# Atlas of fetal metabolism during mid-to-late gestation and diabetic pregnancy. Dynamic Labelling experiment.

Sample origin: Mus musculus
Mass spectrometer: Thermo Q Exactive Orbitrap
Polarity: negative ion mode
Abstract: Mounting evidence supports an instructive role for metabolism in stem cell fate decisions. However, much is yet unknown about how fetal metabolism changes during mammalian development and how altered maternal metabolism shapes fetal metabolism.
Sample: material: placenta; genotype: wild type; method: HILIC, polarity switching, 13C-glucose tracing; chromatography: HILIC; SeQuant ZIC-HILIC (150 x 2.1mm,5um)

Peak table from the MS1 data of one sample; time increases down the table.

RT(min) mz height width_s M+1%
7.82 486.020 5.5e4 16 -
7.82 503.166 4.9e4 16 -
7.82 428.066 4.6e4 16 -
7.82 257.077 4.3e4 16 -
7.82 910.178 4.2e4 13 -
7.82 904.158 3.9e4 13 -
7.82 137.009 3.8e4 16 -
7.82 344.018 3.5e4 13 -
7.82 639.162 3.4e4 16 -
7.82 187.096 2.8e4 176 -
7.82 134.864 2.4e4 25 -
7.82 205.159 2.2e4 236 -
7.88 286.076 2.0e5 22 14
7.88 364.036 1.4e5 19 -
7.88 497.147 1.4e5 25 25
7.88 170.019 1.3e5 22 -
7.88 539.148 1.2e5 13 -
7.88 236.030 1.1e5 19 -
7.88 474.030 9.5e4 22 -
7.88 286.038 8.1e4 22 -
7.88 467.013 7.4e4 19 -
7.88 290.061 7.3e4 41 -
7.88 71.515 7.2e4 22 -
7.88 292.066 5.9e4 29 -
7.88 538.001 4.8e4 19 -
7.88 611.081 4.7e4 16 -
7.88 242.996 4.7e4 13 -
7.88 370.056 4.6e4 16 -
7.88 506.043 4.1e4 22 -
7.88 187.071 3.5e4 13 -
7.88 134.893 3.5e4 22 -
7.88 545.987 3.1e4 19 -
7.88 170.028 2.8e4 16 -
7.88 253.049 2.7e4 22 -
7.88 73.020 2.2e4 13 -
7.88 171.999 2.0e4 28 -
7.88 152.070 1.9e4 57 -
7.88 335.108 1.8e4 19 -
7.93 144.065 1.6e5 19 -
7.93 170.045 1.4e5 16 -
7.93 241.011 1.4e5 19 -
7.93 477.075 1.4e5 13 -
7.93 335.074 1.1e5 13 -
7.93 418.101 9.5e4 16 -
7.93 152.994 6.8e4 16 -
7.93 297.039 6.8e4 13 -
7.93 99.044 5.9e4 22 -
7.93 315.040 5.5e4 57 -
7.93 302.098 5.4e4 13 -
7.93 152.001 5.3e4 25 -
7.93 293.042 5.2e4 12 -
7.93 628.174 5.1e4 22 -
7.93 303.032 4.2e4 13 -
7.93 126.055 2.5e4 60 -
7.93 215.045 2.2e4 29 -
7.98 204.050 1.9e5 16 -
7.98 243.061 1.8e5 12 -
7.98 420.034 1.6e5 12 -
7.98 357.132 1.4e5 16 -
7.98 248.077 1.4e5 13 -
7.98 147.042 1.2e5 16 -
7.98 425.135 1.2e5 12 -
7.98 268.013 8.8e4 35 -
7.98 184.000 8.5e4 19 -
7.98 250.019 7.5e4 16 -
7.98 140.011 7.2e4 13 -
7.98 318.021 6.1e4 12 -
7.98 550.142 5.3e4 13 -
7.98 105.065 5.1e4 16 -
7.98 469.088 4.6e4 12 -
7.98 272.883 4.5e4 35 -
7.98 183.970 4.2e4 12 -
7.98 195.905 3.9e4 32 -
7.98 245.970 3.8e4 12 -
7.98 278.051 3.8e4 19 -
7.98 317.056 3.6e4 13 -
7.98 443.139 3.0e4 22 -
7.98 86.023 2.6e4 99 -
7.98 100.039 2.6e4 102 -
7.98 180.032 2.5e4 47 -
7.98 189.039 2.4e4 64 -
8.04 291.083 2.1e5 19 -
8.04 488.160 1.7e5 16 -
8.04 263.124 1.4e5 13 -
8.04 322.072 1.4e5 13 -
8.04 359.044 1.3e5 13 -
8.04 208.019 9.5e4 19 -
8.04 304.114 9.1e4 13 -
8.04 200.055 7.8e4 16 -
8.04 390.980 7.7e4 19 -
8.04 372.969 7.5e4 19 -
8.04 329.029 6.1e4 19 -
8.04 323.109 6.1e4 16 -
8.04 331.054 6.0e4 12 -
8.04 625.162 5.4e4 29 -
8.04 282.027 5.1e4 12 -
8.04 156.065 3.3e4 57 -
8.04 172.991 2.6e4 38 -
8.04 99.924 2.6e4 35 -
8.09 294.051 1.4e5 9 -
